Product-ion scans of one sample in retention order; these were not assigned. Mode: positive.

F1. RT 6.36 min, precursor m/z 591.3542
peak_mz = 76.059 116.072 129.107 130.067 140.964 188.145 189.151 200.841 205.101 222.130 223.133 229.154 240.012 285.953 304.151 321.879 335.213 336.214 354.016 363.206 364.207 370.883 383.360 422.106 431.354 471.863 499.376 589.338
Int. = 11 21 11 16 10 33 26 9 9 47 18 14 12 9 9 9 100 18 9 34 12 9 9 9 10 10 9 10

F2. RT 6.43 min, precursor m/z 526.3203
peak_mz = 103.079 107.049 131.072 143.089 161.099 161.139 163.075 174.088 201.095 202.104 222.132 225.170 232.150 322.890 337.405 338.820 342.220 360.387 374.113 382.355 398.847 416.760 416.869 433.180 490.311 490.812 491.312 526.320
Int. = 11 13 16 11 12 12 11 11 12 14 22 13 12 14 12 13 11 11 12 13 12 12 12 12 39 35 17 100

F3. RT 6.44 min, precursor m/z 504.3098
peak_mz = 131.070 149.108 155.105 158.100 165.087 181.081 201.094 232.150 291.170 295.121 301.149 302.202 315.166 328.186 331.215 355.869 358.879 372.116 391.246 391.360 396.865 429.246 437.136 468.301 468.564 468.804 469.293 504.310
Int. = 9 9 10 10 10 11 25 10 9 10 9 9 10 10 11 11 10 10 9 9 10 10 12 52 10 26 16 100

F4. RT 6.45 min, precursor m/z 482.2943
peak_mz = 84.083 107.092 125.097 131.074 175.030 177.128 181.082 223.916 243.219 258.939 259.112 267.905 306.286 327.690 330.871 342.886 343.818 364.854 372.242 385.177 396.169 397.828 407.357 432.754 446.240 446.286 446.781 482.294
Int. = 11 10 9 12 9 9 15 9 8 9 11 8 10 10 9 9 9 9 9 11 8 10 9 8 9 54 34 100

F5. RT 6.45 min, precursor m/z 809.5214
peak_mz = 52.896 84.047 102.055 120.081 129.107 189.091 213.108 228.196 241.088 244.088 353.189 361.259 398.689 434.265 477.922 490.327 503.225 535.707 581.005 586.361 610.715 610.883 655.370 694.859 710.733 737.502 738.511 809.523
Int. = 2 3 4 2 2 3 2 2 3 2 2 2 3 2 2 3 3 2 2 4 2 2 3 2 2 8 4 100

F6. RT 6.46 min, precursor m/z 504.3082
peak_mz = 103.077 109.110 123.115 131.072 149.096 151.051 153.079 191.145 194.141 201.097 230.120 261.148 275.153 275.197 275.224 295.022 297.297 312.890 330.882 341.849 345.889 347.173 389.333 443.498 468.295 468.797 469.304 504.306
Int. = 11 7 6 6 6 6 7 6 8 6 14 6 10 6 6 6 8 6 6 6 6 6 6 6 49 32 14 100

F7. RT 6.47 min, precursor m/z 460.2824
peak_mz = 79.055 109.106 119.090 149.099 149.141 151.078 153.035 159.124 163.146 186.126 189.124 189.176 202.048 203.144 292.222 298.230 340.267 355.224 366.873 369.868 377.666 385.819 393.353 412.884 413.271 417.150 424.270 460.282
Int. = 12 14 9 13 10 9 10 11 9 10 10 10 9 14 14 9 9 9 10 11 9 10 9 11 13 13 27 100

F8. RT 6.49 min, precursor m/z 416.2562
peak_mz = 119.086 151.076 165.090 180.103 189.081 193.123 194.114 201.100 203.109 215.136 230.010 237.092 243.182 259.189 266.155 280.904 283.052 312.870 313.205 333.651 350.929 360.361 367.182 380.245 381.253 390.889 395.391 416.254
Int. = 61 32 31 30 34 36 30 33 32 33 31 30 30 32 35 30 31 33 31 33 34 32 41 100 33 31 30 96

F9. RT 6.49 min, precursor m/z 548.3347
peak_mz = 98.978 131.070 138.027 152.055 153.079 161.137 180.077 193.118 201.097 204.110 255.158 259.141 262.177 280.246 324.180 335.684 346.885 351.070 369.838 371.266 397.857 437.990 448.975 479.188 512.326 512.824 513.351 548.338
Int. = 10 10 10 10 11 10 10 12 11 10 10 10 10 11 10 11 13 10 10 11 9 11 13 9 47 50 10 100

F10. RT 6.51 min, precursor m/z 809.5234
peak_mz = 129.101 159.093 313.200 443.258 719.497 737.501 738.503 739.506 809.523
Int. = 1 1 1 1 1 6 4 1 100

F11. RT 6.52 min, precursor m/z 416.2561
peak_mz = 85.103 96.994 107.080 153.025 181.081 194.061 194.917 229.077 230.116 231.112 231.175 232.222 236.138 242.113 263.141 270.015 279.169 289.158 290.153 311.194 311.875 312.940 313.197 338.889 347.174 353.260 395.876 416.254
Int. = 26 19 27 23 20 20 19 20 23 20 20 20 23 19 21 20 20 20 21 22 21 20 26 19 19 21 25 100

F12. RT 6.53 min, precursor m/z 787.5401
peak_mz = 107.084 117.094 118.096 131.071 132.075 132.106 136.088 160.096 163.012 171.108 189.114 219.159 233.183 247.152 262.248 330.123 401.111 404.206 445.363 480.320 484.004 528.280 540.726 590.750 592.379 641.893 664.834 672.432
Int. = 11 30 10 100 23 11 12 11 11 11 14 20 19 27 13 11 11 12 11 11 12 13 12 11 11 12 14 12

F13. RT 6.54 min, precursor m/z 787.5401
peak_mz = 99.083 103.077 104.055 117.092 119.088 131.071 131.148 132.077 159.099 175.133 189.110 272.112 281.162 293.702 363.177 410.771 426.844 427.148 445.312 473.024 479.283 492.199 564.790 585.802 608.693 610.730 632.963 721.773
Int. = 8 22 9 17 8 100 8 14 10 9 19 9 8 10 9 7 10 8 8 8 7 7 10 8 10 8 7 7

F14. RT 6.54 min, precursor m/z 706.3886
peak_mz = 68.024 97.063 179.051 211.151 213.117 222.087 267.125 299.158 304.907 317.138 317.269 341.393 343.015 366.359 407.233 414.033 414.834 415.324 435.160 446.051 446.765 456.745 476.411 503.260 514.769 586.245 622.702 706.387
Int. = 6 12 7 6 7 7 8 7 9 7 7 8 6 7 7 7 7 6 8 7 7 7 9 8 7 7 7 100

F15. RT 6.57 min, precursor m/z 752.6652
peak_mz = 104.055 129.102 159.094 187.143 200.101 201.122 213.071 226.119 227.065 230.099 231.081 243.148 244.091 248.109 272.179 275.204 285.165 286.141 298.106 315.129 341.121 357.179 366.184 456.156 457.136 474.165 474.218 569.237
Int. = 31 71 41 58 35 100 37 34 53 38 60 37 46 52 33 33 36 60 55 46 34 44 35 59 35 62 31 50

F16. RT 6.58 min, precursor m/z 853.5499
peak_mz = 103.062 170.100 174.132 214.079 355.262 371.395 401.676 467.080 485.361 487.277 491.243 535.919 539.404 553.311 580.282 589.952 595.630 630.755 639.718 645.394 659.611 665.695 691.986 698.874 722.954 795.536 850.412 853.549
Int. = 2 2 2 3 2 2 2 3 2 2 3 2 2 2 2 2 2 3 2 4 3 2 3 2 3 3 3 100

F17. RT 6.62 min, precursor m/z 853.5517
peak_mz = 175.128 189.182 277.167 308.937 353.197 359.149 370.179 415.228 466.176 487.699 491.156 526.291 535.116 581.408 582.303 605.839 614.753 643.154 648.038 655.886 668.881 679.421 701.017 739.476 776.326 838.238 851.536 853.550
Int. = 4 4 4 4 4 4 4 4 4 4 4 4 4 7 4 4 4 4 4 4 4 5 4 4 4 4 6 100

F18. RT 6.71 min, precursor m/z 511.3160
peak_mz = 112.968 113.095 115.008 125.099 131.077 135.120 174.095 202.104 207.037 230.115 249.129 277.991 301.148 335.858 337.204 355.217 356.227 357.708 368.420 403.834 434.472 469.816 475.309 475.806 475.878 476.310 476.804 511.314
Int. = 6 6 6 6 8 6 6 6 6 9 6 6 6 6 12 8 7 6 6 6 7 6 43 35 6 7 6 100

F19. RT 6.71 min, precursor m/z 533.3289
peak_mz = 133.090 173.087 179.147 196.107 201.100 223.095 230.115 238.864 273.064 317.181 345.253 355.218 355.260 359.876 378.209 392.824 434.973 440.169 444.256 468.304 477.181 497.320 497.815 498.319 498.372 507.261 525.350 533.328
Int. = 8 5 6 5 13 5 9 5 5 5 5 6 5 5 5 7 5 5 5 6 5 60 30 8 5 5 7 100

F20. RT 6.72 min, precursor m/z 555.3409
peak_mz = 109.105 156.114 175.117 223.131 240.924 257.099 271.175 277.093 292.909 307.890 333.186 337.858 338.073 390.900 408.767 409.253 420.974 427.982 468.060 502.297 514.972 519.330 519.397 519.833 520.330 520.829 535.247 555.340
Int. = 6 5 6 5 5 6 5 6 5 7 5 5 5 5 5 5 5 6 5 5 5 52 7 28 8 7 5 100

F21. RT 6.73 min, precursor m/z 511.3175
peak_mz = 135.083 144.042 149.132 180.069 181.078 194.111 201.088 206.943 217.149 240.086 254.166 257.782 259.147 262.850 265.866 289.114 322.221 327.181 330.380 335.190 351.211 356.218 418.356 469.675 475.305 475.808 476.306 511.315
Int. = 6 6 6 7 12 8 7 6 6 7 6 6 6 7 7 8 6 9 6 6 7 7 6 7 46 32 10 100

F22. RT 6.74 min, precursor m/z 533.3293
peak_mz = 131.071 133.106 145.108 163.141 175.162 220.030 241.069 259.141 277.143 307.011 323.214 325.043 341.856 351.096 351.179 365.663 383.336 419.846 449.126 454.852 492.133 494.823 497.317 497.823 498.318 504.335 531.334 533.328
Int. = 6 6 7 6 9 6 6 7 6 6 7 6 7 6 6 7 6 9 6 8 7 6 42 12 12 8 10 100

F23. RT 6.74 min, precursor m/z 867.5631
peak_mz = 129.103 131.069 177.109 232.044 233.181 245.195 297.150 307.230 352.196 360.221 399.182 444.030 529.327 549.810 577.375 581.820 634.755 685.189 696.365 705.966 714.448 737.497 771.607 795.544 796.543 843.320 865.734 867.566
Int. = 1 2 1 1 1 1 1 1 1 1 1 1 1 1 1 1 1 1 1 1 1 1 1 6 3 1 1 100

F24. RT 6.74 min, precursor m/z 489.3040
peak_mz = 73.930 126.127 158.075 159.965 209.095 252.148 267.882 281.155 292.923 333.172 337.203 351.181 352.188 354.385 355.211 362.148 369.201 371.261 417.247 419.179 424.789 425.306 453.290 453.801 454.256 487.284 487.384 489.305
Int. = 9 8 8 8 8 8 8 10 9 26 8 20 17 9 10 9 12 10 8 15 10 10 29 11 8 10 11 100

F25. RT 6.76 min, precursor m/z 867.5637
peak_mz = 189.113 198.128 213.073 257.221 315.198 316.166 316.778 351.178 425.658 457.162 479.179 484.674 492.906 565.111 586.182 609.066 622.916 639.216 679.720 688.069 699.831 773.297 795.540 796.549 797.541 798.863 843.661 867.566
Int. = 1 1 1 1 1 1 1 1 1 1 1 1 1 1 1 1 1 1 1 1 1 1 6 3 1 1 1 100

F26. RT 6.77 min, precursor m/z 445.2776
peak_mz = 93.071 108.026 135.116 145.067 160.061 173.090 174.072 177.027 189.130 194.106 203.954 215.178 223.126 229.201 239.122 288.172 290.133 290.888 297.849 305.825 349.388 351.193 364.964 392.825 409.264 409.767 438.081 445.277
Int. = 18 10 14 9 11 8 9 8 11 15 8 10 15 8 9 11 12 10 11 8 10 11 13 9 50 23 9 100

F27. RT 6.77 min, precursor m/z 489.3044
peak_mz = 117.096 133.104 136.090 137.089 153.128 158.964 228.073 238.984 290.902 294.098 308.900 317.184 331.103 333.173 351.183 369.192 375.212 394.831 403.986 414.312 426.261 453.293 453.804 455.285 460.799 487.237 487.314 489.303
Int. = 16 7 7 7 7 7 7 8 7 8 7 11 7 10 16 7 9 8 7 7 8 29 8 8 15 12 7 100

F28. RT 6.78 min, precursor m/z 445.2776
peak_mz = 123.122 131.074 137.136 140.066 147.116 149.111 153.071 174.096 183.080 194.108 201.091 201.165 203.112 213.079 227.179 230.131 255.779 262.151 284.857 311.682 317.213 318.343 351.184 375.706 409.269 409.768 443.264 445.276
Int. = 8 9 9 8 9 9 13 8 11 8 15 15 9 10 8 8 10 8 8 8 11 9 9 8 25 44 8 100

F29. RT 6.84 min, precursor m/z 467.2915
peak_mz = 86.098 117.092 161.135 170.090 171.038 173.087 194.100 209.068 223.095 245.117 247.079 254.876 267.876 295.193 303.129 321.882 323.879 325.143 327.197 329.142 329.196 335.039 376.929 378.939 392.817 427.279 448.273 467.289
Int. = 8 8 10 8 9 9 8 8 8 15 8 8 8 8 12 8 9 10 9 8 8 8 8 8 8 9 8 100

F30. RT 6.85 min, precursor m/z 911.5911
peak_mz = 117.092 129.101 173.126 201.122 227.149 229.123 315.184 341.868 343.225 353.260 378.811 507.144 517.321 520.300 582.386 589.875 595.372 638.864 654.566 705.385 707.747 723.168 740.582 758.630 772.673 832.685 839.560 911.589
Int. = 5 4 4 4 4 5 4 4 4 4 5 6 4 4 4 4 4 5 4 4 4 4 4 4 4 4 5 100

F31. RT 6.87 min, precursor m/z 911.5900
peak_mz = 104.063 145.099 172.800 185.168 226.111 228.067 275.066 298.159 368.105 491.327 501.955 562.327 563.723 606.382 626.755 673.732 675.984 717.950 777.112 782.964 784.255 827.337 842.674 847.454 873.267 893.534 910.058 911.592
Int. = 4 4 3 3 3 4 4 3 3 3 5 3 4 4 3 3 3 3 4 3 3 3 4 4 3 3 3 100

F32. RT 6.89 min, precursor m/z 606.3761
peak_mz = 103.079 129.098 131.071 181.084 181.127 201.097 212.154 228.136 230.084 231.091 236.031 327.187 337.210 343.266 365.143 476.498 482.139 492.804 512.328 514.350 541.854 570.365 570.430 570.870 571.318 571.363 582.828 606.376
Int. = 6 5 5 5 7 13 5 5 5 5 5 9 8 5 5 5 5 5 6 6 6 50 5 41 5 9 6 100

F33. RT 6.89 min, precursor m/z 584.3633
peak_mz = 117.094 131.069 175.083 201.097 219.134 248.989 259.160 263.085 288.170 323.847 327.175 353.828 357.243 372.085 390.837 417.353 427.843 441.817 516.191 519.320 543.333 546.980 548.350 548.857 549.353 549.859 578.053 584.364
Int. = 11 7 6 6 5 6 6 6 10 7 6 7 6 7 6 6 5 6 6 7 6 6 82 34 17 8 5 100

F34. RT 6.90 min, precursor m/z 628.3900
peak_mz = 71.963 80.995 103.077 131.089 169.083 201.097 230.123 249.186 279.233 288.904 331.186 331.212 335.145 340.199 359.878 369.194 444.965 501.848 507.981 526.805 539.691 583.726 584.494 591.687 592.375 592.880 593.376 628.390
Int. = 12 10 9 9 9 11 12 10 9 9 9 10 9 11 9 17 10 9 9 9 9 9 13 9 59 42 34 100

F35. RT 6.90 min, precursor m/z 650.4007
peak_mz = 87.045 96.092 98.108 147.129 151.110 206.043 266.823 290.864 329.171 395.817 402.916 443.255 456.911 461.820 476.481 489.909 526.896 547.826 561.356 585.372 596.557 614.394 614.895 615.003 615.396 625.111 647.364 650.401
Int. = 15 13 14 15 13 13 15 13 13 13 14 18 13 13 18 14 13 14 17 17 16 44 36 15 38 13 18 100

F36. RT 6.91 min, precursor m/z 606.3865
peak_mz = 101.073 125.915 131.072 147.122 150.066 231.126 259.144 266.045 287.944 319.133 327.181 335.136 340.295 349.134 386.470 397.831 407.461 411.334 499.801 533.309 541.353 543.253 566.563 570.375 570.880 571.380 571.881 606.386
Int. = 5 11 6 5 5 5 5 4 5 4 5 6 5 5 5 5 5 4 4 5 7 5 6 47 40 13 6 100

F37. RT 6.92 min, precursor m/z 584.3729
peak_mz = 101.061 103.076 123.124 131.075 142.111 157.091 172.079 181.082 230.950 247.086 288.166 293.224 354.332 366.877 392.839 426.072 461.281 499.437 501.750 516.851 534.333 548.363 548.865 549.366 549.465 549.866 561.040 584.372
Int. = 4 3 4 7 4 3 5 3 3 3 3 3 4 4 3 3 5 3 3 3 3 42 30 11 3 5 4 100

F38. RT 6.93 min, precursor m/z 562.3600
peak_mz = 91.056 107.088 117.092 131.074 174.089 176.121 197.142 232.117 284.054 295.150 302.017 307.117 327.904 335.130 335.260 336.145 433.322 445.887 457.293 468.813 497.311 520.355 526.350 526.851 527.350 556.159 559.343 562.359
Int. = 4 4 7 5 7 4 4 4 4 4 4 4 4 7 4 5 4 4 4 4 7 4 51 36 14 4 5 100

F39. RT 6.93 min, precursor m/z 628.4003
peak_mz = 127.006 209.097 251.184 260.173 324.207 327.134 327.228 339.726 369.201 372.007 383.198 393.896 400.823 411.214 422.068 466.354 477.114 497.874 538.620 557.341 561.516 566.365 585.202 591.228 592.388 592.891 593.895 628.401
Int. = 6 7 6 8 6 7 7 7 6 6 6 6 6 6 7 7 6 6 8 6 8 10 6 6 23 15 9 100

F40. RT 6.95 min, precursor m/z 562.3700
peak_mz = 99.088 117.098 119.086 131.074 141.097 181.090 201.105 223.139 230.130 259.148 262.924 269.175 283.166 301.152 317.146 335.139 345.100 359.815 375.878 429.305 432.265 434.832 497.325 526.357 526.862 527.360 527.864 562.372
Int. = 4 4 4 12 4 4 5 4 8 9 6 4 4 7 4 6 4 4 4 5 4 5 4 46 26 12 12 100

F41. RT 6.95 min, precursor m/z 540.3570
peak_mz = 115.082 131.072 132.078 172.080 174.110 222.916 227.127 230.123 230.918 231.147 231.214 267.134 273.012 293.914 301.154 309.185 351.205 390.018 420.334 447.441 451.846 463.292 466.818 504.344 504.847 505.346 538.837 540.353
Int. = 4 14 5 5 5 5 4 8 5 5 5 5 4 4 8 4 4 5 5 4 4 7 5 73 30 14 4 100

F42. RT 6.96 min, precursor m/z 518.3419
peak_mz = 114.057 123.124 131.077 133.021 145.106 162.075 174.096 223.145 239.130 275.169 291.197 303.223 311.914 328.865 341.042 359.259 359.898 385.037 450.344 453.307 456.082 482.243 482.332 482.830 483.338 483.835 514.393 518.344
Int. = 9 6 6 5 6 6 7 6 6 8 10 6 6 6 6 9 5 6 8 6 6 6 53 41 9 11 6 100

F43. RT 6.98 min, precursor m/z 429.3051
peak_mz = 97.106 109.108 115.041 133.104 136.852 149.098 149.135 155.117 161.064 189.133 194.949 213.176 217.054 217.112 232.145 291.224 297.075 310.177 321.115 324.330 325.339 343.231 345.655 345.818 375.224 375.859 427.282 429.303
Int. = 6 6 5 5 6 14 6 6 6 6 6 6 6 5 6 6 6 7 6 11 7 6 6 6 5 7 5 100

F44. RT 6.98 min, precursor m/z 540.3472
peak_mz = 85.064 103.078 136.061 191.090 203.061 209.100 249.181 263.132 282.799 299.896 301.147 302.161 350.866 361.247 389.796 429.357 438.917 475.309 476.138 481.246 481.279 489.165 501.311 504.333 504.839 505.340 505.833 540.347
Int. = 4 4 5 5 4 4 4 4 4 4 12 5 4 4 4 4 4 6 4 4 4 4 5 30 18 8 7 100

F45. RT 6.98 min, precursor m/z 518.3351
peak_mz = 108.088 117.095 123.117 137.062 157.105 169.099 194.107 201.100 233.182 239.098 240.093 277.151 301.146 324.400 334.187 359.070 375.210 382.833 397.252 446.294 461.793 482.103 482.318 482.824 483.325 486.818 489.837 518.331
Int. = 6 12 7 10 7 6 8 9 6 6 6 6 13 7 6 6 6 6 6 6 7 6 42 16 14 6 7 100

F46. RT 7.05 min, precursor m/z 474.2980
peak_mz = 133.106 153.076 155.085 160.058 172.076 174.088 179.070 194.094 228.112 230.118 252.153 279.054 292.243 293.914 297.064 299.896 318.886 338.887 350.716 352.188 370.228 386.831 438.287 438.788 439.283 439.317 439.780 474.298
Int. = 6 7 6 6 6 7 6 6 7 7 6 6 6 6 10 6 7 6 6 6 6 6 45 28 9 6 6 100

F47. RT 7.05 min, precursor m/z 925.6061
peak_mz = 131.076 158.969 189.114 286.131 301.144 301.214 302.150 360.885 397.210 485.221 550.402 553.167 557.833 579.153 599.255 636.735 641.394 648.852 654.393 674.232 697.635 792.443 828.617 853.584 854.576 922.007 923.018 925.608
Int. = 2 2 3 2 8 2 4 2 2 2 2 2 2 2 2 2 2 2 2 2 2 2 2 3 2 5 3 100

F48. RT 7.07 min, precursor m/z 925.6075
peak_mz = 164.921 175.039 191.145 261.155 301.142 302.143 356.271 401.215 470.189 539.294 554.838 582.747 617.773 636.415 639.202 643.991 647.375 651.113 660.419 674.099 696.681 723.709 854.586 858.503 922.015 923.023 924.019 925.608
Int. = 2 2 3 3 11 5 2 2 2 2 2 3 2 3 3 2 2 2 2 2 2 2 3 4 6 3 3 100

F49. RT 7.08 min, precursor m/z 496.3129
peak_mz = 84.083 175.086 191.153 230.140 233.178 273.167 282.905 285.892 295.241 331.198 339.231 348.939 353.847 361.188 381.863 384.852 387.375 389.251 389.844 410.357 413.307 429.758 449.251 460.299 468.317 469.315 493.776 496.310
Int. = 7 6 6 6 6 6 6 6 7 7 6 6 9 6 6 7 6 7 7 7 7 6 7 7 6 6 6 100

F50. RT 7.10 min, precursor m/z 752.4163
peak_mz = 86.099 129.103 159.095 187.146 197.166 199.180 200.103 201.122 203.086 213.070 227.066 229.122 230.151 231.081 232.086 244.094 248.106 284.159 286.141 298.105 302.166 315.129 341.129 456.158 457.142 474.170 474.220 587.246
Int. = 47 71 35 28 23 45 33 100 22 33 39 32 29 90 24 44 25 36 42 55 23 28 21 29 26 26 22 33

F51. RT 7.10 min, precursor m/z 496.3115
peak_mz = 113.034 117.060 117.088 133.049 135.086 156.070 171.118 173.128 218.949 226.950 229.077 275.818 277.077 301.139 330.381 331.211 338.861 346.112 357.229 359.871 373.921 384.836 389.205 424.004 429.816 467.307 475.285 496.310
Int. = 8 6 6 7 6 6 6 6 7 6 6 7 8 7 6 6 6 6 6 6 6 6 8 6 6 10 6 100

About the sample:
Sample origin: Mus musculus
Instrument: maXis
Sample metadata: treatment stage: Treatment; treatment: pHMO in drinking water; time: day of treatment: d6; method: C18 reverse phase, positive ESI LC-MS/MS; material: feces
